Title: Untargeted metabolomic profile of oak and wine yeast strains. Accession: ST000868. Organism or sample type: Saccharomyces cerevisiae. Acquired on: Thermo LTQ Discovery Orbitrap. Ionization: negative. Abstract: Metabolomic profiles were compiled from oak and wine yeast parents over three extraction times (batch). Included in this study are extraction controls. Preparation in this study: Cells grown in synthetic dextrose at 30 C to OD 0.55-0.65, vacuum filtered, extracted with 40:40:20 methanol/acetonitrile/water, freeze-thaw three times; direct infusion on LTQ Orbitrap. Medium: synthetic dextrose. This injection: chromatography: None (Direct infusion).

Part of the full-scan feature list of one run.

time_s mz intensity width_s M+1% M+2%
19 163.699 1.0e5 10 - -
19 163.790 8.7e4 3 - -
19 163.696 7.3e4 4 - -
19 163.797 5.5e4 6 - -
19 655.068 3.4e5 4 - -
19 163.774 1.2e5 3 - -
19 72.792 6.5e4 6 - -
19 72.760 6.1e4 7 - -
19 366.109 4.4e4 8 - -
19 234.882 2.8e4 9 - -
20 654.750 4.2e5 4 - -
20 326.611 2.1e5 7 - -
20 158.970 6.5e4 8 - -
20 654.342 5.2e4 7 - -
20 655.135 2.9e5 3 - -
20 655.368 2.0e5 3 - -
20 655.528 9.3e4 5 - -
20 163.759 8.4e4 4 - -
20 232.929 3.4e4 10 - -
21 655.309 3.4e5 3 - -
21 655.105 3.0e5 5 - -
21 326.585 1.8e5 2 - -
21 655.285 1.7e5 3 - -
21 157.064 1.5e5 15 - -
21 655.496 1.3e5 3 - -
21 272.828 5.8e4 15 - -
21 190.883 4.8e4 10 - -
21 137.028 3.4e4 4 - -
21 234.872 3.2e4 6 - -
21 72.819 2.6e4 3 - -
21 654.892 2.1e5 8 - -
21 326.597 1.8e5 2 - -
21 163.644 9.9e4 5 - -
21 72.736 7.8e4 6 - -
21 351.221 5.9e4 18 - -
22 654.938 4.1e5 4 - -
22 195.616 6.4e4 11 - -
22 654.680 3.0e5 2 - -
22 163.715 1.1e5 3 - -
22 163.707 9.9e4 3 - -
22 72.754 8.2e4 4 - -
22 72.748 7.0e4 14 - -
22 72.760 6.9e4 9 - -
22 326.565 3.1e4 5 - -
22 72.721 3.1e4 2 - -
23 654.512 1.7e5 3 - -
23 163.711 1.1e5 4 - -
23 163.631 9.6e4 3 - -
23 163.660 9.3e4 8 - -
23 238.859 6.8e4 11 - -
23 196.962 5.9e4 15 - -
23 654.215 5.8e4 5 - -
23 163.601 5.1e4 3 - -
23 163.608 3.7e4 4 - -
23 163.618 3.5e4 6 - -
23 72.715 3.5e4 8 - -
23 654.860 5.5e5 6 - -
23 160.950 1.2e5 11 - -
23 163.669 7.9e4 5 - -
24 654.592 4.2e5 2 - -
24 654.637 3.4e5 9 - -
24 163.650 1.0e5 3 - -
24 72.727 1.0e5 3 - -
24 163.637 8.8e4 4 - -
24 72.746 5.9e4 4 - -
24 272.838 5.8e4 14 - -
24 326.604 2.0e5 5 - -
24 163.679 9.0e4 8 - -
24 72.764 8.9e4 7 - -
24 163.676 8.7e4 8 - -
24 72.749 7.1e4 4 - -
24 72.743 6.6e4 9 - -
24 679.483 5.9e4 5 - -
24 72.738 5.9e4 4 - -
24 292.827 4.8e4 10 - -
24 87.289 3.4e4 13 - -
25 654.570 3.2e5 6 - -
25 163.640 1.2e5 3 - -
25 336.817 9.9e4 8 - -
25 116.960 8.2e4 9 - -
25 72.766 7.5e4 5 - -
25 72.724 6.9e4 5 - -
25 163.627 6.7e4 4 - -
25 72.730 5.1e4 7 - -
25 182.932 3.1e4 8 - -
25 236.861 3.2e5 11 - -
25 159.007 1.5e5 14 - -
25 198.905 1.4e5 13 - -
25 163.780 7.2e4 5 - -
25 72.777 7.0e4 5 - -
25 72.767 5.5e4 4 - -
25 654.290 5.3e4 5 - -
25 785.596 5.2e4 15 - -
25 276.853 5.0e4 10 - -
25 73.030 2.9e4 2 - -
25 81.652 2.8e4 4 - -
26 220.887 1.2e5 13 - -
26 115.017 1.2e5 15 - -
26 72.757 7.2e4 22 - -
26 163.790 6.9e4 3 - -
26 143.108 3.5e4 13 - -
26 655.278 1.2e5 3 - -
26 163.682 9.4e4 8 - -
26 72.745 6.0e4 4 - -
26 654.950 3.0e5 4 - -
26 163.746 9.3e4 7 - -
26 163.702 9.1e4 10 - -
26 163.751 8.8e4 4 - -
26 72.740 5.6e4 10 - -
26 163.810 3.2e4 4 - -
27 655.122 2.3e5 4 - -
27 326.618 1.8e5 5 - -
27 654.418 9.7e4 4 - -
27 163.785 6.2e4 9 - -
27 72.793 4.9e4 3 - -
27 163.645 4.6e4 5 - -
27 654.898 3.5e5 8 - -
27 654.819 2.9e5 5 47 -
27 654.580 1.9e5 2 - -
27 163.687 1.4e5 9 - -
27 163.728 9.0e4 11 - -
27 72.731 6.2e4 6 - -
27 320.843 5.2e4 9 - -
27 195.629 4.7e4 6 - -
27 679.495 4.7e4 3 - -
27 180.989 4.3e4 9 - -
27 72.707 3.0e4 3 - -
28 654.799 3.1e5 5 - -
28 654.724 3.0e5 5 - -
28 326.625 1.7e5 3 - -
28 163.704 7.8e4 6 - -
28 72.750 6.1e4 12 - -
28 72.738 5.2e4 13 - -
28 141.090 4.3e4 12 - -
28 138.942 3.4e4 4 - -
28 358.799 3.3e4 4 - -
28 163.666 8.7e4 2 - -
28 163.619 6.8e4 3 - -
28 163.623 5.3e4 16 - -
29 654.620 3.2e5 2 - -
29 163.695 1.2e5 4 - -
29 72.760 8.4e4 5 - -
29 163.648 8.1e4 1 - -
29 72.755 6.8e4 6 - -
29 72.733 5.3e4 4 - -
29 163.610 5.1e4 4 - -
29 163.634 4.8e4 3 - -
29 785.610 4.4e4 2 - -
29 72.718 3.4e4 8 - -
29 654.478 2.5e5 3 - -
29 654.310 1.2e5 7 - -
29 163.655 7.4e4 8 - -
30 72.787 5.2e4 8 - -
30 163.736 1.1e5 8 - -
30 72.768 8.2e4 3 - -
30 72.769 6.8e4 4 - -
30 205.035 4.3e4 3 - -
31 655.099 5.3e5 5 - -
31 326.583 1.4e5 2 - -
31 163.780 1.2e5 2 - -
31 163.791 8.2e4 9 - -
31 163.770 7.4e4 3 - -
31 163.801 5.7e4 3 - -
31 159.030 3.5e4 2 - -
31 655.066 3.1e5 5 - -
31 655.195 2.8e5 4 - -
31 655.236 2.6e5 3 - -
31 655.361 1.7e5 4 - -
31 655.260 1.7e5 4 - -
31 163.749 9.0e4 2 - -
31 163.738 7.2e4 5 - -
31 163.795 6.0e4 5 - -
31 72.806 5.1e4 12 - -
32 654.910 5.0e5 3 - -
32 163.741 9.9e4 3 - -
32 72.772 8.1e4 11 - -
32 72.768 8.0e4 18 - -
32 195.621 6.4e4 6 - -
32 81.649 2.6e4 3 - -
32 326.597 2.1e5 7 - -
33 654.983 3.3e5 3 - -
33 163.660 6.3e4 5 - -
33 72.761 5.6e4 5 - -
33 72.752 5.3e4 9 - -
33 654.057 3.6e4 4 - -
33 143.108 3.6e4 6 - -
33 78.959 2.6e4 5 - -
33 654.771 2.5e5 3 - -
33 654.633 2.2e5 2 - -
33 163.762 9.6e4 3 - -
33 137.028 2.9e4 3 - -
34 655.207 3.4e5 3 - -
34 163.787 7.6e4 9 - -
34 163.703 6.7e4 2 - -
34 72.763 5.5e4 10 - -
34 72.821 3.3e4 6 - -
34 73.030 2.2e4 3 - -
35 163.813 8.6e4 3 - -
35 72.801 4.8e4 8 - -
35 72.814 3.2e4 7 - -
